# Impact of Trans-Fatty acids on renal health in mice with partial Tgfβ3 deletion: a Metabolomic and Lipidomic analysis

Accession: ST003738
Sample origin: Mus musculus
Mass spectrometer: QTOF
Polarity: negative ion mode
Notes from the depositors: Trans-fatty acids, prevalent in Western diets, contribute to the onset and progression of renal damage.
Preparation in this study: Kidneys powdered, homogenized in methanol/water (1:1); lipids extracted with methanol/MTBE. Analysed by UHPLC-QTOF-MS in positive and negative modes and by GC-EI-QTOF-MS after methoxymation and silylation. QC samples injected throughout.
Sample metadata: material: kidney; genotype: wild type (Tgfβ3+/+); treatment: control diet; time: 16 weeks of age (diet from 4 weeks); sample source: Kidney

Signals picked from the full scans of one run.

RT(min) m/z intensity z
25.36 321.899 9.3e2 -
25.37 254.934 1.3e3 -
25.37 950.945 1.2e3 -
25.37 522.965 9.8e2 -
25.41 458.862 1.2e3 -
25.41 385.981 1.2e3 -
25.41 644.849 1.1e3 -
25.41 336.869 1.1e3 -
25.41 1115.988 8.8e2 -
25.42 468.832 1.0e3 -
25.42 148.950 1.0e3 -
25.42 532.018 9.4e2 -
25.42 538.962 9.3e2 -
25.44 373.953 1.7e3 -
25.44 299.935 1.2e3 -
25.44 290.934 1.0e3 -
25.44 384.863 8.8e2 -
25.46 344.864 9.4e2 -
25.46 254.987 9.2e2 -
25.47 128.933 1.6e3 -
25.47 61.989 1.4e3 -
25.47 421.841 1.2e3 -
25.47 293.987 9.3e2 -
25.49 229.916 1.7e3 -
25.51 306.912 1.5e3 -
25.51 291.884 1.0e3 -
25.51 974.935 9.0e2 -
25.52 478.974 1.1e3 -
25.54 1030.932 1.1e3 -
25.54 474.979 8.8e2 -
25.56 126.936 2.0e3 -
25.57 250.145 1.3e3 -
25.57 148.954 1.1e3 -
25.57 539.896 9.8e2 -
25.59 191.931 1.7e3 -
25.59 264.999 9.7e2 -
25.59 310.859 9.5e2 -
25.59 526.847 8.9e2 -
25.61 188.947 1.7e3 -
25.61 712.951 1.1e3 -
25.61 118.897 1.0e3 -
25.61 512.969 9.6e2 -
25.64 225.897 9.0e2 -
25.67 188.933 1.4e3 -
25.67 390.874 1.2e3 -
25.67 545.969 1.1e3 -
25.67 353.857 9.8e2 -
25.67 990.943 9.5e2 -
25.67 254.927 9.5e2 -
25.69 143.941 1.1e3 -
25.71 268.897 1.4e3 -
25.72 336.868 1.2e3 -
25.72 350.858 1.1e3 -
25.76 375.950 9.3e2 -
25.76 468.832 9.1e2 -
25.77 428.977 1.2e3 -
25.77 482.815 1.1e3 -
25.77 113.941 1.0e3 -
25.77 272.959 1.0e3 -
25.77 606.038 9.3e2 -
25.79 294.991 1.6e3 -
25.79 254.934 1.3e3 -
25.79 299.934 1.1e3 -
25.79 147.893 9.6e2 -
25.81 372.900 1.2e3 -
25.84 336.878 1.1e3 -
25.84 310.962 9.6e2 -
25.86 254.932 1.3e3 -
25.87 274.864 1.1e3 -
25.89 473.285 1.5e3 -
25.89 337.866 9.5e2 -
25.89 175.910 9.0e2 -
25.91 327.184 1.0e3 -
25.91 213.016 9.4e2 -
25.91 578.968 9.3e2 -
25.91 250.941 9.1e2 -
25.91 201.893 9.0e2 -
25.92 225.897 1.4e3 -
25.92 562.963 1.2e3 -
25.92 303.883 9.0e2 -
25.94 188.933 1.3e3 -
25.94 472.835 1.2e3 -
25.94 540.821 9.7e2 -
25.96 900.949 1.5e3 -
25.96 530.865 1.0e3 -
25.96 660.820 1.0e3 -
25.97 375.843 1.8e3 -
25.97 151.895 1.4e3 -
25.97 592.965 1.2e3 -
25.97 143.937 1.2e3 -
25.97 236.928 1.1e3 -
25.97 272.866 1.0e3 -
25.97 250.981 9.5e2 -
25.97 276.898 9.4e2 -
25.97 84.940 8.8e2 -
25.97 200.986 8.8e2 -
25.99 256.894 9.4e2 -
26.01 103.950 1.5e3 -
26.01 278.912 9.2e2 -
26.02 140.996 1.0e3 -
